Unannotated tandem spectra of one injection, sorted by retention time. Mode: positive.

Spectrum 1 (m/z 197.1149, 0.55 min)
productMz = { 120.0790,166.0838,175.1173,170.0604,115.0803,112.0832,185.0984,129.1009,169.0977,84.0809,103.0522,110.0691,147.1098,152.0704,141.1022,86.0935,121.0799,91.0534,130.0854,131.0483 };
h = { 1.000,0.162,0.102,0.068,0.066,0.065,0.063,0.055,0.051,0.051,0.047,0.047,0.047,0.037,0.035,0.035,0.034,0.031,0.030,0.030 };

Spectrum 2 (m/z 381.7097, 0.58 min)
productMz = { 136.0745,129.1006,215.1378,181.0942,91.0525,240.1328,119.0474,147.0423,84.0795,239.1477,137.0776,292.1273,373.1953,84.0436,381.7108,129.0637,367.2071,101.0706,343.2293,257.1208,291.1722 };
h = { 1.000,0.241,0.209,0.143,0.116,0.109,0.097,0.083,0.077,0.069,0.066,0.065,0.064,0.055,0.044,0.038,0.037,0.033,0.033,0.033,0.030 };

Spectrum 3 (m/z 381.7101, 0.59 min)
productMz = { 136.0744,129.1007,215.1370,181.0960,240.1334,91.0528,239.1492,119.0472,147.0423,292.1300,137.0774,381.7068,343.2330,373.1984,84.0438,84.0796,291.1728,367.2079,275.1035,257.1587,368.1972,129.0632 };
h = { 1.000,0.257,0.240,0.141,0.129,0.117,0.096,0.094,0.086,0.085,0.073,0.071,0.053,0.048,0.044,0.044,0.044,0.040,0.040,0.039,0.038,0.031 };

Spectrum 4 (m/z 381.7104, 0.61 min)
productMz = { 136.0742,129.1010,181.0956,215.1360,292.1239,91.0533,239.1468,137.0764,86.0972,147.0424,84.0783,84.0432,367.2056,110.0712,119.0513,240.1334,129.0660,291.1704,343.2330,156.0787,101.0692,381.7137 };
h = { 1.000,0.238,0.136,0.128,0.107,0.103,0.099,0.090,0.088,0.080,0.079,0.069,0.064,0.061,0.058,0.057,0.057,0.053,0.041,0.036,0.035,0.035 };

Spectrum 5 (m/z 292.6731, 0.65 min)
productMz = { 146.1164,100.1104,86.0929,143.1165,101.1138,147.1180,84.0805,244.1638,110.0692,171.1157,209.1230,120.0779,127.0826,270.8167,172.1098,86.0598 };
h = { 1.000,0.739,0.171,0.147,0.108,0.082,0.073,0.064,0.055,0.050,0.046,0.038,0.037,0.034,0.033,0.032 };

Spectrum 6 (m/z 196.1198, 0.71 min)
productMz = { 196.1197,84.0800,120.0784,129.0975,130.0824,91.0526,121.0822,113.9643,103.0533,88.0230,160.0746,101.1159,94.0624,148.1102,86.0936,135.0694,141.0636,180.0518,95.0481,146.1335,169.1283,167.0807 };
h = { 1.000,0.979,0.779,0.253,0.131,0.113,0.113,0.108,0.106,0.085,0.083,0.080,0.076,0.076,0.071,0.067,0.064,0.062,0.057,0.057,0.057,0.055 };

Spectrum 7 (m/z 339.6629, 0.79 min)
productMz = { 120.0796,177.1002,86.0591,238.1186,175.1148,121.0804,110.0694,143.0795,158.0905,159.0742,205.0950,323.1453,171.0718,84.0428,178.1010,116.0671,227.1040,266.1282,244.1295,86.0939,130.0656,155.0857 };
h = { 1.000,0.639,0.327,0.212,0.161,0.125,0.092,0.079,0.076,0.061,0.061,0.060,0.059,0.055,0.055,0.048,0.046,0.046,0.044,0.043,0.041,0.039 };

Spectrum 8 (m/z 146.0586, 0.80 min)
productMz = { 118.0636,146.0580,91.0520,117.0560,100.1093,119.0669 };
h = { 1.000,0.811,0.103,0.088,0.060,0.038 };

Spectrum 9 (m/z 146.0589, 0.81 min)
productMz = { 146.0582,118.0635,91.0528,117.0583,119.0670,100.1107 };
h = { 1.000,0.838,0.114,0.086,0.044,0.041 };

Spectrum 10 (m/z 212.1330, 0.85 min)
productMz = { 84.0790,86.0949,129.1012,136.0743,147.1127,212.1342,165.0507,101.1095,91.0518,183.1466,85.0807,182.0736,87.0991,143.0783,141.1032,94.0645,195.1089 };
h = { 1.000,0.619,0.194,0.141,0.136,0.091,0.081,0.078,0.058,0.057,0.056,0.043,0.035,0.035,0.031,0.030,0.030 };

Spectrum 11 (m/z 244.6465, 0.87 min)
productMz = { 197.0918,84.0790,158.0606,217.1326,201.0988,132.0439,120.0777,130.0633,147.1137,169.0938,130.0859,198.0923,86.0960,86.0568,213.1757,151.0882,170.0578,129.1007,215.1380,84.0493,101.1134,218.2279 };
h = { 1.000,0.952,0.928,0.765,0.759,0.434,0.422,0.416,0.373,0.373,0.349,0.331,0.295,0.271,0.223,0.217,0.217,0.211,0.199,0.187,0.181,0.169 };

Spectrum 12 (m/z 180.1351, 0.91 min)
productMz = { 84.0793,129.0998,86.0956,180.1328,132.1005,147.1087,130.0855,101.1057 };
h = { 1.000,0.560,0.129,0.081,0.073,0.068,0.055,0.047 };

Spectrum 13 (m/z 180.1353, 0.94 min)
productMz = { 84.0795,129.1000,86.0948,147.1121,132.0990,101.1052,180.1348,85.0841,130.1012 };
h = { 1.000,0.309,0.146,0.098,0.073,0.071,0.069,0.054,0.033 };

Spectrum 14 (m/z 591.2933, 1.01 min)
productMz = { 591.2928,332.1428,223.1542,110.0700,178.1333,474.2474,251.1516,129.0992,589.3054,239.1498,517.7692,148.0598,86.0947,235.1032,333.1568,84.0790,268.1309,185.0921,138.0639,373.1717,518.2710,130.0495 };
h = { 1.000,0.293,0.278,0.226,0.128,0.117,0.106,0.104,0.077,0.073,0.071,0.065,0.055,0.053,0.053,0.050,0.038,0.038,0.037,0.036,0.035,0.035 };

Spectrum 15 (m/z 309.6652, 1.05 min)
productMz = { 120.0801,177.1021,244.1642,121.0832,208.1181,110.0713,84.0775,86.0584,205.0968,127.0824,301.1839,171.0760,226.1558,147.1093,136.0784,178.1066,141.0969,86.0974,129.1033,155.0820,169.1267,138.0662 };
h = { 1.000,0.528,0.320,0.164,0.099,0.094,0.081,0.078,0.076,0.071,0.069,0.069,0.066,0.064,0.053,0.047,0.043,0.042,0.040,0.035,0.035,0.034 };

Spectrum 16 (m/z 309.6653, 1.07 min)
productMz = { 120.0798,177.1013,244.1632,86.0583,301.1875,129.0992,86.0947,208.1191,178.1043,103.0521,121.0824,205.0995,84.0796,110.0732,226.1508,275.1794,130.0889,171.0761,302.1968,115.0827,116.0703 };
h = { 1.000,0.566,0.205,0.142,0.128,0.107,0.087,0.081,0.079,0.067,0.058,0.051,0.047,0.047,0.046,0.046,0.045,0.034,0.034,0.033,0.031 };

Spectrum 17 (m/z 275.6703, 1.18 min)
productMz = { 86.0950,120.0792,259.1065,231.1111,84.0426,260.1082,129.1012,175.1206,239.1479,232.1146,84.0787,121.0820,87.0974,136.0794,185.1001,127.0872,256.1726,142.0965,197.1263,165.0501,186.0909 };
h = { 1.000,0.579,0.528,0.309,0.179,0.119,0.088,0.088,0.081,0.079,0.055,0.055,0.050,0.041,0.037,0.036,0.036,0.034,0.031,0.031,0.031 };

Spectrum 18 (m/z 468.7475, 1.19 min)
productMz = { 203.1011,260.1228,127.0853,155.0804,129.1001,244.1295,242.1130,148.0595,157.0966,205.0801,169.1097,453.2523,84.0783,339.1878,204.1027,173.0866,261.1275,214.1316,268.1306,112.0848,226.1520,460.2358 };
h = { 1.000,0.756,0.398,0.387,0.331,0.299,0.237,0.199,0.193,0.153,0.149,0.149,0.137,0.134,0.131,0.107,0.091,0.084,0.084,0.083,0.081,0.078 };

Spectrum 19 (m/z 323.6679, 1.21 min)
productMz = { 120.0798,177.1019,86.0580,127.0844,222.1265,171.0736,178.1051,272.1745,143.0810,129.1013,205.0934,84.0779,215.1133,110.0693,255.1413,86.0965,211.1439,144.0786,112.0862,116.0688,166.0848,155.0791 };
h = { 1.000,0.409,0.207,0.089,0.088,0.084,0.078,0.077,0.069,0.068,0.066,0.063,0.056,0.055,0.055,0.044,0.043,0.042,0.039,0.039,0.038,0.036 };

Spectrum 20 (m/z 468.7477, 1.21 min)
productMz = { 203.1018,129.1014,260.1255,127.0857,155.0822,169.1051,205.0808,242.1129,116.0681,467.2029,197.1024,325.1887,453.2520,339.1866,212.0919,466.2558,112.0870,152.0756,130.0462,120.0793,131.0802,154.1028 };
h = { 1.000,0.893,0.702,0.653,0.469,0.430,0.337,0.293,0.249,0.225,0.215,0.210,0.205,0.191,0.186,0.169,0.164,0.156,0.154,0.152,0.144,0.144 };

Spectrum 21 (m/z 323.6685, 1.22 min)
productMz = { 120.0795,177.1019,86.0592,222.1246,121.0850,143.0802,312.1700,255.1434,129.1013,136.0733,205.0939,86.0945,114.1027,178.0966,116.0691,173.1271,171.0727,84.0802,127.0878,115.0834,102.0539,175.1129 };
h = { 1.000,0.530,0.184,0.133,0.102,0.082,0.064,0.058,0.057,0.056,0.053,0.051,0.051,0.051,0.049,0.049,0.047,0.044,0.044,0.043,0.040,0.039 };

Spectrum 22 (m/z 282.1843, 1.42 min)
productMz = { 84.0792,110.0705,120.0796,86.0955,129.0999,282.1831,112.0887,200.1374,227.1075,274.1703,242.1945,84.0418,166.0678,199.0575,244.1487,246.1879,157.1020,245.1373,136.0739,234.1564,115.0879,138.0726 };
h = { 1.000,0.489,0.401,0.267,0.177,0.154,0.144,0.129,0.124,0.120,0.100,0.085,0.085,0.073,0.070,0.068,0.063,0.063,0.058,0.057,0.047,0.047 };

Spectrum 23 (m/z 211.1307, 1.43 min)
productMz = { 120.0799,112.0860,166.0833,175.1153,185.1053,115.0866,86.0916,91.0505,177.0536,158.0928,186.1203,180.1008,84.0758,176.1237,143.0797,190.0887,189.0643,95.0590,121.0859,157.1062,129.1199,197.1273 };
h = { 1.000,0.486,0.407,0.347,0.198,0.151,0.138,0.138,0.125,0.095,0.079,0.076,0.075,0.073,0.072,0.068,0.065,0.064,0.064,0.064,0.058,0.055 };

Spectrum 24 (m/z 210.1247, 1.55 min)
productMz = { 104.0505,110.0697,125.0645,177.0545,98.0582,186.1218,120.0764,86.0933,163.1211,169.0553,170.0373,145.0762,105.0513,95.0459,175.1200,130.0644,162.0050,202.1105,122.0696,132.0824,148.0748,171.1001 };
h = { 1.000,0.909,0.753,0.714,0.636,0.636,0.610,0.493,0.480,0.480,0.403,0.390,0.377,0.351,0.338,0.312,0.312,0.312,0.299,0.299,0.299,0.286 };

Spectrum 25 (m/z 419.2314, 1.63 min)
productMz = { 187.1068,244.1255,127.0881,155.0826,197.1053,214.1302,326.1804,312.1890,129.1020,115.0877,143.0804,188.1040,374.7094,241.1327,120.0778,143.1176,384.1933,86.0531,401.1995,183.1459,195.1102,215.1238 };
h = { 1.000,0.376,0.309,0.307,0.302,0.213,0.160,0.148,0.143,0.140,0.132,0.130,0.125,0.120,0.116,0.110,0.099,0.088,0.081,0.079,0.076,0.076 };

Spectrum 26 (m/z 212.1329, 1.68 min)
productMz = { 136.0734,84.0794,119.0475,91.0530,129.1012,147.0422,86.0947,137.0762,147.1104,130.1088,85.0813,92.0576,107.0471,139.0828 };
h = { 1.000,0.548,0.343,0.297,0.185,0.160,0.157,0.138,0.083,0.054,0.049,0.040,0.040,0.033 };

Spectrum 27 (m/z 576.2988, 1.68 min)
productMz = { 314.1676,576.2990,419.7194,120.0788,266.1219,245.1264,331.1623,350.2048,428.2118,110.0713,217.1198,235.1168,101.0692,363.1718,375.1506,468.2595,252.1423,249.0963,315.1729,155.0891,420.2149,429.2156 };
h = { 1.000,0.579,0.302,0.299,0.277,0.257,0.234,0.226,0.220,0.208,0.171,0.152,0.142,0.127,0.126,0.122,0.120,0.119,0.119,0.116,0.092,0.091 };

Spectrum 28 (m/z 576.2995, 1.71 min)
productMz = { 314.1694,576.2951,419.7170,217.1186,155.0914,266.1245,120.0802,245.1288,235.1162,110.0681,331.1597,428.2148,315.1716,468.2468,363.1752,226.1217,573.3087,267.1210,207.1241,360.6721,420.2145,166.0561 };
h = { 1.000,0.554,0.325,0.324,0.321,0.283,0.274,0.274,0.258,0.239,0.230,0.213,0.210,0.203,0.166,0.137,0.121,0.110,0.100,0.096,0.095,0.093 };

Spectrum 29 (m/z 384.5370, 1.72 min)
productMz = { 363.1765,229.1534,110.0707,217.1168,266.1245,315.1541,86.0958,155.0905,101.0691,259.1342,296.1580,199.1063,183.1458,286.1695,271.1500,207.1238,363.6693,84.0428,237.1278,129.1006,378.8646,349.1817 };
h = { 1.000,0.819,0.787,0.605,0.442,0.349,0.343,0.340,0.296,0.290,0.287,0.276,0.232,0.224,0.174,0.169,0.164,0.163,0.161,0.146,0.145,0.140 };

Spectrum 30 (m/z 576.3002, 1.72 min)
productMz = { 314.1706,576.2960,110.0705,217.1168,419.7206,468.2453,428.2124,420.2182,266.1230,315.1733,331.1588,245.1251,235.1173,120.0790,101.0701,468.7470,573.2983,259.1351,155.0898,207.1249,524.3020,218.1183 };
h = { 1.000,0.323,0.294,0.270,0.225,0.216,0.181,0.174,0.171,0.166,0.166,0.140,0.133,0.130,0.100,0.087,0.084,0.077,0.072,0.059,0.059,0.055 };

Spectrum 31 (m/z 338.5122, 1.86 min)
productMz = { 110.0704,244.1650,84.0789,226.1259,129.1014,130.0844,120.0797,245.1703,147.1103,226.1539,240.1233,298.1514,245.1301,312.1498,111.0723,320.1636,155.0939,86.0938,83.0577,217.1328,274.1510,266.1586 };
h = { 1.000,0.601,0.278,0.257,0.227,0.183,0.171,0.158,0.155,0.155,0.147,0.124,0.111,0.105,0.097,0.097,0.094,0.092,0.089,0.085,0.081,0.080 };

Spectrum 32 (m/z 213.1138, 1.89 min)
productMz = { 84.0792,189.1112,120.0799,104.0505,129.0989,114.0898,85.0858,111.0894,162.0055,132.1010,166.0823,158.0634,174.0066,86.0997,102.9729,167.0088,176.0711,112.0752,147.1102,115.0975,84.0421,190.0016 };
h = { 1.000,0.747,0.458,0.321,0.210,0.125,0.111,0.111,0.108,0.092,0.092,0.089,0.087,0.084,0.084,0.084,0.082,0.080,0.077,0.075,0.070,0.070 };

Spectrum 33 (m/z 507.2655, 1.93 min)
productMz = { 507.2659,110.0702,244.1645,129.1009,84.0780,226.1541,371.6855,147.1119,266.1599,245.1673,120.0798,377.1911,267.1653,434.2106,111.0734,431.8915,488.2872,416.2220,186.1245,227.1357,136.0749,130.0837 };
h = { 1.000,0.290,0.216,0.075,0.051,0.051,0.049,0.048,0.046,0.043,0.043,0.042,0.034,0.034,0.031,0.031,0.028,0.027,0.025,0.025,0.024,0.024 };

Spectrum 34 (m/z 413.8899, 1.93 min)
productMz = { 338.8467,110.0696,339.1812,244.1648,227.1381,136.0745,129.1019,84.0797,385.6877,371.6875,130.0842,245.1592,147.1138,226.1521,213.1207,250.1328,86.0947,312.1496,266.1607,391.2334,228.1437,240.1260 };
h = { 1.000,0.343,0.340,0.283,0.269,0.234,0.177,0.162,0.127,0.115,0.094,0.078,0.059,0.058,0.053,0.052,0.050,0.048,0.048,0.048,0.047,0.047 };

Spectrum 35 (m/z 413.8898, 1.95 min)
productMz = { 338.8456,339.1799,110.0700,244.1640,227.1383,136.0742,84.0787,371.6858,312.1502,385.6847,129.1003,147.1101,266.1607,120.0789,240.1249,391.2312,86.0946,130.0839,250.1301,298.1546,245.1656,181.1303 };
h = { 1.000,0.467,0.420,0.329,0.273,0.204,0.144,0.114,0.105,0.099,0.099,0.091,0.085,0.083,0.076,0.069,0.068,0.065,0.061,0.060,0.052,0.051 };

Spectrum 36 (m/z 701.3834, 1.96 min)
productMz = { 249.1199,475.2522,250.1233,227.1371 };
h = { 1.000,0.159,0.153,0.056 };

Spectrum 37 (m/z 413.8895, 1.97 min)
productMz = { 338.8460,110.0698,244.1647,339.1790,136.0747,227.1379,84.0801,129.1012,147.1100,371.6898,240.1273,312.1538,217.1320,226.1276,266.1620,83.0593,395.1977,104.0531,130.0853,227.1138,377.1890,385.6872 };
h = { 1.000,0.590,0.390,0.389,0.302,0.263,0.203,0.189,0.127,0.126,0.118,0.099,0.089,0.086,0.085,0.065,0.065,0.064,0.063,0.061,0.059,0.058 };

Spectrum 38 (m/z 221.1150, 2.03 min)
productMz = { 110.0704,130.0625,83.0589,138.0646,120.0778,166.0591,188.0683,132.0821,155.0912,221.1113,93.0449,198.1090,170.0587,87.1001,159.0829,146.0600,165.0801,164.1149,205.0893,188.0882,144.0797,209.1412 };
h = { 1.000,0.534,0.213,0.198,0.156,0.154,0.152,0.135,0.101,0.101,0.097,0.093,0.089,0.087,0.086,0.076,0.076,0.074,0.074,0.072,0.070,0.068 };

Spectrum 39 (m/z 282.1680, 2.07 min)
productMz = { 120.0797,121.0819,86.0948,103.0528,116.0682,268.1408,175.1164,282.1655,129.0997,84.0432,131.0510,112.0864,110.0698,227.1033,119.0476,118.0682 };
h = { 1.000,0.117,0.109,0.107,0.079,0.077,0.076,0.075,0.072,0.058,0.049,0.047,0.041,0.038,0.032,0.031 };

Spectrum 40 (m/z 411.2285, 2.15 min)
productMz = { 86.0948,185.1636,136.0740,203.1021,213.1594,227.1123,120.0794,129.1007,112.0853,233.1631,244.1378,186.1672,335.1832,115.0835,357.2274,338.8485,244.1608,352.6907,284.1880,209.1021,335.6866,275.1488 };
h = { 1.000,0.917,0.317,0.312,0.271,0.252,0.203,0.180,0.157,0.125,0.112,0.106,0.099,0.096,0.092,0.090,0.074,0.072,0.068,0.066,0.066,0.066 };

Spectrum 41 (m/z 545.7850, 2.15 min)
productMz = { 203.1012,260.1234,545.7844,127.0852,155.0797,366.6901,242.1122,444.7351,402.2312,536.7822,367.1945,311.1783,445.2401,368.1980,261.1254,169.1313,204.1058,416.2300,395.2010,456.2451,156.0858,430.7412 };
h = { 1.000,0.853,0.801,0.513,0.452,0.267,0.214,0.201,0.170,0.147,0.116,0.110,0.103,0.099,0.094,0.088,0.087,0.086,0.079,0.077,0.075,0.063 };

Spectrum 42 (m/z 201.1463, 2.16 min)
productMz = { 86.0956,175.1176,112.0854,185.0997,132.1007,87.0988,98.0588,201.1471,157.1049 };
h = { 1.000,0.140,0.097,0.091,0.084,0.053,0.049,0.040,0.038 };

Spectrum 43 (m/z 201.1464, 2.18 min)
productMz = { 86.0954,175.1186,112.0851,132.1019,87.0979,98.0607,115.0855,116.0683,166.1219,201.1472,185.0977 };
h = { 1.000,0.144,0.131,0.071,0.051,0.043,0.041,0.036,0.036,0.033,0.030 };

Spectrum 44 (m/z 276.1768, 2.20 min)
productMz = { 86.0957,120.0797,244.1631,129.1000,84.0790,226.1543,217.1337,110.0712,136.0757,147.1140,98.0597,143.1169,121.0827,253.1654,233.1644,245.1256,245.1698,156.0764,112.0848,166.0609,132.0999,103.0562 };
h = { 1.000,0.821,0.475,0.403,0.251,0.216,0.136,0.125,0.118,0.117,0.108,0.103,0.098,0.096,0.093,0.083,0.081,0.057,0.054,0.052,0.051,0.051 };

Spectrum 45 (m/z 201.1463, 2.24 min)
productMz = { 86.0951,112.0860,175.1189,132.1015,185.1030,201.1460,87.0980,97.0755,115.0865 };
h = { 1.000,0.177,0.155,0.077,0.076,0.067,0.049,0.042,0.035 };

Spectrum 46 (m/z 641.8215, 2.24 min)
productMz = { 314.1696,641.8210,217.1175,269.1054,485.2367,397.1652,235.1181,110.0708,315.1712,266.1238,533.7650,363.1737,155.0896,166.0605,534.2698,380.1728,485.7398,207.1211,241.1116,208.1040,324.6551,252.0793 };
h = { 1.000,0.604,0.403,0.343,0.231,0.193,0.167,0.156,0.140,0.128,0.123,0.122,0.110,0.109,0.098,0.096,0.090,0.082,0.080,0.062,0.053,0.052 };

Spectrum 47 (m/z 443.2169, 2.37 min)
productMz = { 116.0692,173.0906,371.6886,110.0700,86.0948,129.1004,312.1512,372.1891,385.6839,120.0795,84.0790,443.2176,227.1730,266.1596,155.0892,298.1552,274.1516,143.1178,240.1302,386.1898,320.1624,217.1331 };
h = { 1.000,0.642,0.625,0.550,0.354,0.283,0.251,0.215,0.187,0.184,0.179,0.153,0.111,0.108,0.104,0.104,0.104,0.102,0.094,0.089,0.085,0.076 };

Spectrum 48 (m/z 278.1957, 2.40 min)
productMz = { 229.1552,129.1005,120.0789,86.0958,84.0780,228.1721,199.1523,230.1570,256.1737,110.0689,132.0999,159.0914,253.1672,210.1600,183.1477,255.1975,251.1511,188.0744,211.1400,257.1699,121.0813,116.0678 };
h = { 1.000,0.840,0.834,0.479,0.286,0.230,0.130,0.110,0.109,0.102,0.101,0.072,0.069,0.067,0.064,0.063,0.057,0.054,0.053,0.051,0.047,0.044 };

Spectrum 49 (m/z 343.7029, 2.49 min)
productMz = { 229.1542,214.1294,142.0967,169.1076,156.0940,112.0861,186.1342,127.0852,230.1569,120.0797,311.1822,197.1023,155.0811,217.1324,183.1489,157.1069,215.1317,216.1325 };
h = { 1.000,0.330,0.290,0.201,0.162,0.152,0.136,0.121,0.116,0.100,0.097,0.084,0.081,0.059,0.058,0.058,0.035,0.035 };

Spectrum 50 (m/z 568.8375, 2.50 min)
productMz = { 230.1127,226.1178,231.1155,198.1232,129.1015,339.2028,213.0860,468.2453,86.0953,115.0852,133.0598,197.1274,84.0799,329.1819 };
h = { 1.000,0.259,0.102,0.090,0.089,0.085,0.078,0.067,0.050,0.045,0.042,0.038,0.036,0.033 };

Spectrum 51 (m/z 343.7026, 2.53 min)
productMz = { 229.1540,142.0974,214.1288,156.0933,112.0856,230.1557,169.1066,186.1333,127.0851,120.0789,311.1811,215.1367,197.1034,183.1484,157.1071,155.0812,217.1346,86.0952,172.1106,84.0798,216.1369,154.0956 };
h = { 1.000,0.323,0.306,0.163,0.147,0.131,0.129,0.117,0.117,0.114,0.112,0.108,0.088,0.076,0.067,0.065,0.059,0.053,0.048,0.035,0.035,0.031 };

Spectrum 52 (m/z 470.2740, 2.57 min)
productMz = { 229.1536,404.7255,342.2026,127.0862,155.0800,230.1558,390.7292,356.2010,405.2288,410.2502,342.7047,169.1066,169.1314,439.2776,112.0847,391.2310,183.1490,86.0958 };
h = { 1.000,0.163,0.160,0.142,0.134,0.122,0.095,0.086,0.078,0.052,0.051,0.043,0.041,0.035,0.034,0.033,0.033,0.030 };

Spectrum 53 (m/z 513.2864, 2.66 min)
productMz = { 245.1127,171.1482,120.0795,217.1320,199.1430,455.2648,342.1807,246.1158,195.1116,84.0430,126.0539,227.1013,86.0955,472.2902,167.1167,101.0689,292.1648,427.2707,98.0593,486.2695,209.0908 };
h = { 1.000,0.317,0.220,0.176,0.170,0.122,0.120,0.115,0.078,0.071,0.070,0.056,0.055,0.052,0.049,0.046,0.046,0.037,0.035,0.035,0.032 };

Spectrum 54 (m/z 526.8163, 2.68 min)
productMz = { 229.1535,441.7608,127.0851,155.0809,302.1496,86.0961,425.2083,461.2669,169.1317,526.8161,120.0795,398.7459,230.1568,376.2249,461.7716,470.2721,263.1484,442.2610,143.1169,183.1491,171.1114,197.1298 };
h = { 1.000,0.251,0.206,0.191,0.141,0.121,0.119,0.090,0.082,0.081,0.075,0.068,0.063,0.063,0.054,0.054,0.052,0.052,0.050,0.048,0.036,0.036 };

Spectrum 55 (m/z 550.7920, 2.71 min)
productMz = { 230.1121,136.0744,235.1425,365.2168,231.1137,263.1378,155.0793,337.2217,217.1315,245.1264,183.1489,213.0853,360.1901,399.2028,86.0950,133.0587,252.1343,120.0794,127.0854,366.2174,116.0700 };
h = { 1.000,0.222,0.188,0.181,0.122,0.121,0.115,0.108,0.079,0.076,0.075,0.068,0.043,0.039,0.038,0.037,0.033,0.033,0.032,0.032,0.030 };

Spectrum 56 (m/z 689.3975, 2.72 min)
productMz = { 229.1535,689.3997,181.0966,86.0954,169.1335,199.1066,155.0809,393.2469,478.2683,686.3831,127.0853,209.0885,280.1646,227.1029,230.1562,439.2573,680.8964,496.2759,336.2020,421.2421,526.8150,244.1268 };
h = { 1.000,0.741,0.256,0.225,0.217,0.177,0.166,0.165,0.158,0.151,0.139,0.138,0.134,0.133,0.124,0.121,0.110,0.103,0.093,0.083,0.082,0.079 };

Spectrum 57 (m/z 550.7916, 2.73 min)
productMz = { 230.1129,229.1533,365.2182,136.0742,235.1446,183.1484,155.0802,231.0992,128.1057,86.0960,217.1320,211.1461,337.2210,245.1250,263.1360,213.0856,360.1906,120.0794,399.1991,127.0851,230.1589,366.2190 };
h = { 1.000,0.332,0.231,0.218,0.166,0.151,0.133,0.127,0.111,0.106,0.104,0.093,0.092,0.083,0.075,0.072,0.072,0.064,0.053,0.051,0.044,0.044 };

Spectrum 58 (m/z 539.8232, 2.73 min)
productMz = { 229.1528,197.1276,169.1325,539.8237,483.2796,153.1014,425.7492,230.1567,441.7615,483.7807,411.7511,426.2476,86.0944,120.0773,155.0797,112.1109,217.1324,442.2597,181.0971,280.1665,239.1501,127.0856 };
h = { 1.000,0.265,0.238,0.175,0.159,0.158,0.138,0.128,0.126,0.122,0.107,0.092,0.078,0.072,0.065,0.060,0.052,0.047,0.046,0.046,0.044,0.043 };

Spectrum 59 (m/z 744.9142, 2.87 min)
productMz = { 229.1537,437.2021,169.1324,550.2857,624.8770,409.2069,338.1326,526.8161,625.3783,607.3066,230.1573,438.2048,686.4007,625.8796,155.0804,551.2925,527.3162,197.1269,127.0857,522.2922,530.2979,608.3073 };
h = { 1.000,0.556,0.325,0.291,0.247,0.222,0.185,0.174,0.158,0.124,0.107,0.106,0.092,0.082,0.081,0.077,0.071,0.065,0.064,0.054,0.054,0.050 };

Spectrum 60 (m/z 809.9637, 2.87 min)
productMz = { 360.1906,263.1385,361.1933,200.1373,308.1971,638.3510,183.1475,264.1405,211.1427,126.0534,195.1115,620.3373,228.1323,197.1260,169.1325,409.2429,86.0959,537.3080,155.1163 };
h = { 1.000,0.385,0.251,0.096,0.075,0.066,0.062,0.054,0.053,0.049,0.047,0.042,0.042,0.042,0.041,0.040,0.040,0.035,0.031 };

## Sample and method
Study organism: Homo sapiens
MS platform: maXis
Method: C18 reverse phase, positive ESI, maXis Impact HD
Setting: anaerobic
Extract: SPE, 100% methanol elution
Medium: brain heart infusion broth
Material: culture supernatant
Strain: Megasphaera sp. DNF00912
Dataset: HMP cultures full set
